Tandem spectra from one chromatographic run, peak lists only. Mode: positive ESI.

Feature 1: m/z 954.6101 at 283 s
710.864:80 602.218:73 490.298:79 489.304:402 489.103:77 488.298:999 469.319:73 468.325:215 467.370:95 467.322:170 466.311:89 450.323:74 448.292:82 433.823:76 431.309:79 413.285:132 412.279:126 355.264:127 354.268:86 325.138:79 296.182:83 263.232:79

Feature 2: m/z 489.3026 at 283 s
489.300:999 487.215:99 470.289:369 432.276:106 431.260:92 426.358:106 414.271:99 413.268:315 355.279:108 352.094:96 340.260:96 334.106:115 273.160:164 266.149:92 255.089:132 250.100:122 247.160:115 236.210:118 227.152:96 211.135:106 172.949:103 117.068:174

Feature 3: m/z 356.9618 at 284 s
260.967:134 245.158:130 223.101:122 218.153:125 211.066:132 209.089:139 197.044:170 193.055:144 172.957:137 168.996:999 155.050:118 152.863:122 141.072:130 134.852:134 134.059:146 121.030:122 120.022:170 118.031:122 109.102:179 106.867:134 105.032:460 97.990:130

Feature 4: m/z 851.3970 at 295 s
750.933:104 732.027:85 678.981:108 678.271:87 651.812:100 643.087:89 641.405:95 607.120:85 536.981:112 452.273:112 441.065:87 439.198:170 438.198:262 437.258:122 437.192:999 436.058:118 415.210:89 357.209:104 352.945:97 325.213:110 250.138:85 213.170:112

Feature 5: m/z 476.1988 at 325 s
436.175:119 417.171:150 357.218:113 355.267:121 355.215:563 353.191:103 345.829:98 337.269:136 337.206:999 335.243:116 333.208:111 321.225:108 320.253:131 320.198:166 319.231:111 319.192:242 231.980:468 213.971:170 195.959:148 181.977:96 136.924:116 116.999:103

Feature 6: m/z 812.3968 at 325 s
599.438:49 438.189:52 437.249:40 437.193:159 436.174:61 435.173:328 419.161:67 418.167:101 417.164:639 401.197:87 337.201:55 321.239:76 316.288:76 304.233:137 303.230:999 300.278:77 299.275:201 298.275:342 281.248:160 263.237:58 216.263:39 184.074:60

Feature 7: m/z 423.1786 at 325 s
355.990:96 352.157:92 348.199:100 337.044:90 318.143:104 298.173:114 285.239:114 281.101:83 251.148:85 239.105:108 227.043:106 224.180:124 206.996:110 203.142:92 184.078:126 182.090:83 158.965:79 144.936:165 142.938:999 140.956:114 140.145:104 97.079:106

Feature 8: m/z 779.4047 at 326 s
738.045:98 584.443:103 459.113:89 451.136:103 440.213:98 438.209:190 438.182:89 437.193:174 436.182:87 365.269:97 305.890:95 304.235:508 303.229:999 302.897:111 300.274:101 283.258:92 199.176:95 187.143:92 184.075:85 149.135:87 121.104:108 120.091:87

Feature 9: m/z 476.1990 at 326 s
455.152:137 421.299:119 355.215:515 351.251:113 338.204:524 337.206:999 331.187:147 319.240:123 319.197:443 316.076:137 293.945:119 293.145:111 231.983:117 216.006:125 214.004:111 213.967:127 195.956:153 180.986:113 147.962:123 136.917:127 120.091:113 119.087:121

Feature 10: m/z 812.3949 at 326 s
659.741:62 537.102:76 499.341:68 438.200:58 437.199:146 436.179:67 435.171:210 419.167:108 417.228:61 417.160:430 401.196:101 337.206:72 321.239:75 304.236:143 303.229:999 299.281:53 298.273:161 281.250:145 281.158:56 263.243:65 234.867:56 197.152:54

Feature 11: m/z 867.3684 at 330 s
815.981:101 805.251:92 782.741:101 698.963:98 646.019:85 637.002:92 611.320:105 573.106:92 465.173:89 455.167:197 454.171:251 453.403:85 453.168:999 438.232:90 422.280:89 409.168:89 378.922:94 310.220:90 281.278:98 208.061:103 184.072:123 111.117:94

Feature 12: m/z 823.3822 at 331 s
451.339:55 439.272:59 439.203:83 438.196:230 437.193:999 436.963:45 434.251:42 416.209:40 415.777:40 409.172:178 387.192:50 386.290:42 366.193:49 358.892:49 344.198:44 340.688:47 303.032:41 279.124:42 175.038:52 130.107:49 126.035:56 107.967:47

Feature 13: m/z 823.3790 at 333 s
746.494:99 563.071:91 521.257:85 497.070:124 456.204:106 440.218:108 439.207:155 438.196:343 437.194:999 435.306:89 419.291:91 416.224:92 410.424:89 409.185:148 365.375:141 306.322:101 217.071:108 207.099:98 205.096:89 156.074:112 132.101:112 129.105:106

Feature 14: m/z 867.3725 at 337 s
456.167:31 455.169:111 454.171:320 453.169:999 451.213:20 437.189:23

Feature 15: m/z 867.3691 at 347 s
606.577:80 600.906:81 501.263:86 487.224:86 456.307:94 455.282:81 455.168:166 454.920:86 454.173:167 453.166:999 438.212:101 438.189:83 437.192:135 415.242:92 314.284:84 313.277:80 306.329:92 301.153:86 287.089:86 259.105:204 140.065:86 119.090:95

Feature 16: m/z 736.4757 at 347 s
679.209:69 565.158:69 456.175:77 455.331:71 453.172:74 439.202:97 439.106:92 438.199:284 437.274:66 437.192:999 401.092:76 387.229:86 322.247:67 321.203:72 318.318:80 314.203:89 295.232:79 256.277:84 185.078:79 184.075:725 130.973:97 119.087:65

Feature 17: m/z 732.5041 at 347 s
644.969:104 613.135:97 579.103:98 541.158:98 493.262:98 438.207:219 437.195:999 415.211:184 392.334:111 390.027:124 337.278:122 336.866:115 320.342:97 320.239:111 318.300:283 283.274:117 265.168:129 233.019:102 186.087:113 184.072:961 172.113:104 60.932:148

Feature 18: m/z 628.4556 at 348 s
624.258:117 547.166:119 521.139:111 499.168:130 492.974:128 491.197:117 473.163:119 448.927:111 439.194:191 438.204:155 437.193:492 437.112:138 416.219:132 279.202:128 215.255:245 215.128:115 214.253:999 199.097:140 147.062:161 136.087:136 135.080:174 119.085:440

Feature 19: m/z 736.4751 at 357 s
662.405:30 502.264:29 486.250:24 444.160:25 438.197:296 437.193:999 437.033:27 435.181:32 414.947:26 338.293:26 337.895:26 323.282:30 323.146:31 322.265:67 319.229:33 241.082:28 186.079:31 185.083:54 184.076:193 181.814:30 175.112:24 96.049:25

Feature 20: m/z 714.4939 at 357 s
683.203:30 579.348:30 570.026:29 516.232:33 488.308:33 466.798:31 437.193:169 320.100:27 301.291:38 300.289:142 285.155:38 283.342:28 283.281:148 282.280:999 264.268:44 255.088:30 253.269:51 252.264:53 245.202:33 184.074:49 166.088:42 119.086:57

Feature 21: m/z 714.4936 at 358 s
639.091:87 577.425:90 555.254:107 494.167:86 438.193:127 437.191:306 371.147:96 337.259:90 302.306:92 301.136:115 300.288:278 283.282:320 282.278:999 281.205:87 270.918:86 264.278:92 257.137:84 190.012:92 184.073:232 144.062:90 119.088:166 91.049:92

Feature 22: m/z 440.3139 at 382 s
407.181:121 378.300:114 360.321:124 357.158:105 355.211:106 296.294:162 284.294:298 267.288:579 266.283:999 263.248:108 215.049:106 210.082:124 156.014:108 142.025:103 136.931:128 129.138:130 125.014:144 124.084:117 112.101:133 110.981:170 98.098:142 72.909:123

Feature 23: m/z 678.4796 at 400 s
661.453:80 419.197:68 365.134:83 349.183:79 335.259:67 335.126:83 317.244:86 291.230:145 273.227:85 255.159:80 247.207:161 221.136:95 185.075:176 184.074:999 177.114:144 147.081:214 145.104:65 133.087:192 133.067:65 131.069:96 124.999:83 117.089:87

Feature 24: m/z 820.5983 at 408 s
820.592:57 818.674:44 803.576:58 578.209:47 504.312:57 483.324:68 482.329:91 464.318:53 415.275:46 352.314:55 342.300:46 341.303:89 301.181:57 282.276:50 265.165:45 186.085:47 185.076:143 184.073:999 175.102:121 153.076:51 134.089:68 133.086:99

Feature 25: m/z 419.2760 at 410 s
419.276:999 383.253:103 353.729:110 338.246:97 330.840:92 298.289:150 298.245:95 293.131:90 283.269:97 276.241:90 255.124:153 231.013:102 216.983:112 215.138:90 177.104:95 155.097:122 149.130:135 149.021:95 147.121:115 147.084:93 140.037:103 100.074:120

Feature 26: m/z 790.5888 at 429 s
790.593:30 788.599:29 786.586:22 773.561:24 359.327:21 344.083:21 323.109:21 315.288:32 271.268:25 227.239:27 221.138:52 185.079:125 184.074:999 183.212:31 177.112:59 175.857:26 134.092:22 133.085:114 131.069:35 116.104:20 103.961:21 74.068:21

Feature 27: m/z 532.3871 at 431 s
532.387:999 473.397:159 473.305:226 473.194:234 471.289:226 411.377:149 377.268:159 345.238:190 341.299:247 318.115:188 291.224:146 286.315:170 265.187:146 259.098:149 258.152:162 235.016:159 195.123:162 187.059:146 184.072:149 173.022:149 120.969:190 104.110:380

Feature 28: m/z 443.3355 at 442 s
443.336:999 425.332:146 380.313:106 377.303:118 369.223:130 344.209:126 321.189:154 296.292:118 286.321:108 286.069:114 260.075:114 252.157:164 216.094:112 212.112:110 189.051:122 188.170:106 186.076:104 184.077:124 135.115:130 129.073:128 123.121:166 109.102:106

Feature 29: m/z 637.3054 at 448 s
637.300:415 634.456:129 588.825:99 583.245:195 582.245:522 581.243:999 526.187:150 525.179:623 464.371:96 415.332:99 404.346:98 394.087:114 393.129:102 393.087:257 351.166:153 337.053:116 337.019:102 307.223:104 268.115:106 184.071:262 168.063:93 166.173:91

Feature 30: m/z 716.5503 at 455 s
716.556:89 659.281:89 579.517:100 578.520:358 577.521:686 575.519:105 573.507:85 436.332:84 361.269:118 339.292:91 325.281:86 290.094:80 286.241:86 285.274:151 247.242:80 239.241:153 219.061:80 184.074:999 179.932:95 177.115:84 133.084:210 113.131:127

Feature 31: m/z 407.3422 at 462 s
407.342:999 405.402:25 385.470:27 374.112:27 365.269:25 361.196:35 336.260:25 293.193:25 264.264:26 263.106:34 251.044:25 247.245:26 243.136:35 235.096:33 191.142:25 184.099:34 184.070:121 182.088:42 135.113:27 125.003:29 113.095:28 98.988:25

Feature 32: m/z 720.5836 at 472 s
717.402:29 660.288:48 659.290:81 637.300:27 579.533:32 578.523:119 577.518:198 573.043:27 366.154:28 359.258:58 352.123:28 328.130:29 239.242:29 193.148:28 190.097:45 188.099:27 186.079:51 185.076:190 184.073:999 177.125:28 134.045:31 104.110:34

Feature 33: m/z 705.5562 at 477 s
567.552:128 566.550:276 565.540:145 564.537:266 439.397:58 399.290:77 396.289:73 375.225:57 351.214:114 340.323:57 339.296:98 337.249:69 335.339:60 290.152:73 264.272:93 185.076:118 184.074:999 168.064:136 155.181:68 134.092:65 129.173:67 125.004:58

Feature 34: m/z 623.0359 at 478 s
623.034:999 540.006:431 476.006:193 439.410:353 411.977:166 393.976:178 374.286:175 353.961:187 321.229:196 294.942:217 283.259:166 282.280:184 229.139:181 211.173:178 184.075:661 173.025:199 164.922:166 149.021:217 139.091:208 112.112:202 109.100:169 106.051:187

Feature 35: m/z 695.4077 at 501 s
693.590:292 536.507:270 520.500:278 518.488:224 512.187:216 466.249:157 366.135:383 339.156:154 337.227:173 335.259:197 242.284:173 204.086:999 186.075:356 185.074:154 184.072:386 168.065:462 167.804:194 144.064:167 143.964:170 138.055:413 126.055:173 112.150:157

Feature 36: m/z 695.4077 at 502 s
692.541:122 553.550:114 551.501:112 537.504:191 518.483:150 512.196:126 425.405:120 383.303:114 381.292:183 366.136:283 340.813:134 292.302:130 286.301:124 270.074:132 264.262:112 204.087:999 186.076:297 184.069:193 175.035:118 168.066:116 164.055:118 138.054:403

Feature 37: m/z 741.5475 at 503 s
741.541:51 683.479:28 682.484:47 605.554:42 604.535:155 603.530:426 599.502:54 482.328:30 459.300:40 385.233:103 383.298:55 382.300:395 381.297:999 366.185:32 348.989:28 341.305:33 337.273:49 325.094:31 310.191:34 184.074:445 148.042:28 123.114:29

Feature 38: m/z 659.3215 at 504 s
659.323:999 502.501:425 495.476:117 477.289:127 456.379:140 455.339:147 432.272:132 373.263:137 306.283:152 305.240:172 303.226:135 302.145:332 301.253:137 301.145:609 299.156:122 268.261:155 259.130:122 245.115:125 233.912:140 209.124:160 177.118:165 162.048:137

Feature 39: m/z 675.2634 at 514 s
675.265:999 655.379:129 599.226:129 536.493:127 420.346:124 408.146:226 407.137:387 401.286:156 331.212:145 265.151:149 252.160:151 199.128:158 194.100:127 185.074:127 184.110:129 184.075:651 179.141:140 151.147:131 150.052:122 126.054:154 124.996:136 114.059:151

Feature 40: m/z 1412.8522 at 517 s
1357.054:123 1250.705:118 1237.315:146 1231.469:104 1221.251:192 1188.293:108 830.536:101 783.553:106 762.590:304 762.398:99 761.589:444 761.478:99 760.583:999 759.572:437 758.668:118 758.569:995 756.564:253 653.346:135 552.397:169 477.445:106 366.131:116 184.072:203

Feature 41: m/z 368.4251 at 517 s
368.424:999 325.321:51 324.321:63 312.233:54 311.268:48 294.819:50 268.291:47 268.265:58 265.268:59 264.275:50 207.128:54 205.053:116 201.060:70 198.136:54 184.075:73 151.081:55 150.135:51 149.130:46 137.133:56 123.114:52 100.997:52 95.086:68

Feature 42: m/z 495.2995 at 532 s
495.302:999 493.575:49 492.535:46 480.450:49 452.400:57 446.391:56 440.889:45 437.291:47 424.238:55 420.272:48 381.379:50 345.205:50 286.307:54 255.133:49 219.202:48 203.182:61 193.007:45 187.148:55 165.098:49 145.102:56 136.129:72 124.084:68

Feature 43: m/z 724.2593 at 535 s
686.233:90 685.231:669 684.234:443 683.640:50 683.230:999 682.746:53 668.229:49 608.962:48 583.508:90 495.302:48 465.297:53 461.173:57 338.287:57 337.270:92 304.203:50 285.239:48 199.167:57 186.077:117 185.080:167 184.073:724 125.000:54 118.087:51

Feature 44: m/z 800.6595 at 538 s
782.644:36 780.558:35 661.604:77 621.598:65 620.594:103 605.597:55 604.618:56 604.575:55 603.590:48 602.585:166 590.586:59 468.363:36 444.327:43 356.346:92 292.108:38 265.270:51 264.268:195 185.075:55 184.073:999 180.134:37 178.122:44 125.000:38

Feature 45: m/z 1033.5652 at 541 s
1033.572:22 758.581:25 645.297:61 644.297:176 643.385:25 643.291:509 623.312:48 622.310:94 621.304:73 581.495:24 417.372:24 415.269:60 414.267:267 413.264:999 413.033:22 412.377:78 411.479:27 410.473:66 409.321:24 184.070:36 178.949:24 109.102:26

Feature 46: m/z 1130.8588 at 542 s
643.285:39 621.300:50 517.428:38 514.328:35 513.466:61 512.568:116 512.467:98 511.563:436 511.457:42 511.349:40 510.668:44 510.558:999 510.453:55 509.579:43 509.548:50 508.725:49 505.471:44 451.376:37 364.676:35 338.296:35 257.105:35 174.145:37

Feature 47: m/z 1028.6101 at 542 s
758.554:251 643.292:477 622.319:440 621.308:999 577.543:166 565.258:176 522.533:155 521.506:258 520.508:800 503.493:180 502.490:178 414.278:178 413.267:431 412.380:253 410.469:310 406.333:178 406.254:157 405.298:338 405.225:162 391.278:246 264.266:221 132.101:166

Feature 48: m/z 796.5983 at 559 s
780.551:131 740.548:77 603.598:145 602.585:98 590.584:92 441.294:81 378.269:79 264.267:92 260.171:80 219.211:80 219.175:124 195.012:84 193.195:73 185.075:251 184.102:109 184.073:999 181.104:75 170.077:74 146.059:78 143.028:82 135.092:70 121.106:95

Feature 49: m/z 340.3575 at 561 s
340.357:999 307.185:91 296.322:110 285.299:122 284.300:98 282.276:98 272.202:141 264.265:139 242.195:129 222.161:103 214.143:139 189.938:120 184.075:115 165.195:103 139.116:191 138.054:141 137.140:100 130.144:105 130.125:141 124.084:143 105.073:98 95.091:112

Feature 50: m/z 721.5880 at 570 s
666.486:102 605.558:47 577.522:87 542.916:48 542.488:242 539.525:42 518.506:43 468.497:42 460.247:39 447.345:39 438.515:43 361.283:45 338.253:36 300.291:51 266.279:44 256.268:37 251.117:39 239.239:54 186.062:43 185.077:89 184.074:999 55.986:43

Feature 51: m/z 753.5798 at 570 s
753.576:58 697.480:95 694.502:82 613.533:67 570.529:58 551.500:74 468.517:93 415.291:54 388.262:54 385.275:54 363.289:111 354.376:60 330.283:54 274.222:62 265.271:54 227.127:57 189.166:58 186.125:62 184.074:999 157.029:56 146.978:82 121.096:57

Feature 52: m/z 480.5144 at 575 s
480.514:999 478.926:21 464.449:19 439.373:21 437.372:26 347.207:21 326.359:22 257.262:38 256.265:67 242.279:22 240.269:22 236.236:22 230.145:19 229.196:19 228.230:37 223.170:19 200.198:20 184.075:21 151.145:21 137.140:20 123.119:20 109.073:19

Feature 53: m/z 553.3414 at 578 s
551.639:121 551.619:130 550.620:166 550.567:86 499.281:96 498.283:464 497.279:999 441.212:167 438.527:73 436.352:78 370.351:78 366.433:77 361.352:86 296.326:73 284.294:84 282.314:71 270.323:86 265.271:77 254.283:74 184.178:82 183.060:100 166.168:80

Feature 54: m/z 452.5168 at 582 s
452.516:999 436.401:68 433.396:71 419.400:104 395.395:62 393.251:49 377.202:64 311.351:73 309.202:69 302.700:66 228.273:58 214.245:55 212.234:58 200.209:58 197.113:89 194.161:65 151.149:81 125.085:64 117.070:83 109.099:73 100.086:68 97.102:55

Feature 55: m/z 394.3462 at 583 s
394.345:999 392.302:44 379.181:40 356.264:51 355.244:46 329.106:40 326.174:57 324.259:45 323.262:39 322.262:46 264.268:48 217.118:51 216.989:42 213.219:51 213.112:53 190.157:54 186.103:55 184.074:167 147.115:54 135.122:38 134.095:210 123.114:53

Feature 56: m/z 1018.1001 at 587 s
854.659:55 790.530:54 760.490:50 725.573:65 615.372:84 603.580:53 575.483:56 552.523:53 540.599:134 539.593:295 538.594:999 537.996:56 536.607:80 468.526:56 459.395:49 440.519:51 401.143:53 396.752:50 383.417:56 371.013:57 260.158:49 195.076:55

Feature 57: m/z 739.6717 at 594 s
737.477:54 695.463:199 602.521:93 601.517:252 598.494:65 597.491:122 575.504:48 482.523:50 481.518:66 480.511:174 466.370:49 439.218:44 265.257:57 261.171:243 260.165:999 258.152:74 239.249:56 231.199:45 185.077:99 184.075:206 164.009:269 120.968:68

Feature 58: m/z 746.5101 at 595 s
746.502:202 705.466:75 703.466:160 606.551:222 605.554:277 603.535:263 602.525:93 601.529:135 480.425:77 308.297:73 279.265:70 268.170:69 268.121:97 265.177:85 265.142:76 263.239:75 249.256:73 247.955:76 245.081:68 184.073:999 164.007:152 124.086:68

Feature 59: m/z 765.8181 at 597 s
721.476:81 627.535:112 626.524:81 502.501:98 482.516:96 481.517:196 480.513:999 446.404:86 291.202:79 289.207:132 288.197:507 287.182:146 286.274:92 286.180:396 285.233:105 284.143:76 185.076:153 184.074:815 164.009:352 133.090:95 120.968:77 109.104:79

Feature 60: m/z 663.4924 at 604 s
663.489:999 661.438:141 621.321:132 587.532:135 577.477:182 576.460:137 482.513:164 480.511:240 466.551:137 377.337:160 377.264:144 335.192:164 327.295:130 313.167:144 254.194:132 221.196:130 220.101:137 209.075:137 181.108:128 171.079:128 133.090:125 100.975:135

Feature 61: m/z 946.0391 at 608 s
942.845:53 768.476:54 752.552:69 605.600:54 604.611:67 536.632:75 468.541:107 468.505:135 467.539:452 466.535:999 466.421:66 466.378:78 431.364:57 425.201:52 402.821:60 363.266:56 349.116:60 339.287:55 321.193:53 281.262:56 175.165:50 163.061:50

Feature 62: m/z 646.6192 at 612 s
646.627:315 578.519:112 524.905:133 467.541:138 466.536:124 465.551:112 449.341:94 442.295:99 366.255:94 336.221:100 282.281:352 265.276:126 264.269:999 263.262:117 262.253:376 252.267:211 235.182:91 234.083:100 166.098:150 165.117:94 113.138:111 110.058:90

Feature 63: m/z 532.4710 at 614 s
532.468:999 530.531:170 529.545:130 529.344:119 512.482:157 490.397:119 465.276:125 443.453:166 405.851:130 290.277:145 286.315:119 284.324:119 284.297:128 245.168:128 240.266:125 217.080:149 191.181:147 162.998:147 133.092:159 124.089:142 116.085:130 110.105:132

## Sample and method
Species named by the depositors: Pseudomonas aeruginosa group
Instrument: maXis
Health: cystic fibrosis
Setting: pH 5.5
Material: sputum culture in artificial CF medium
Study: WinCF pH Experiments
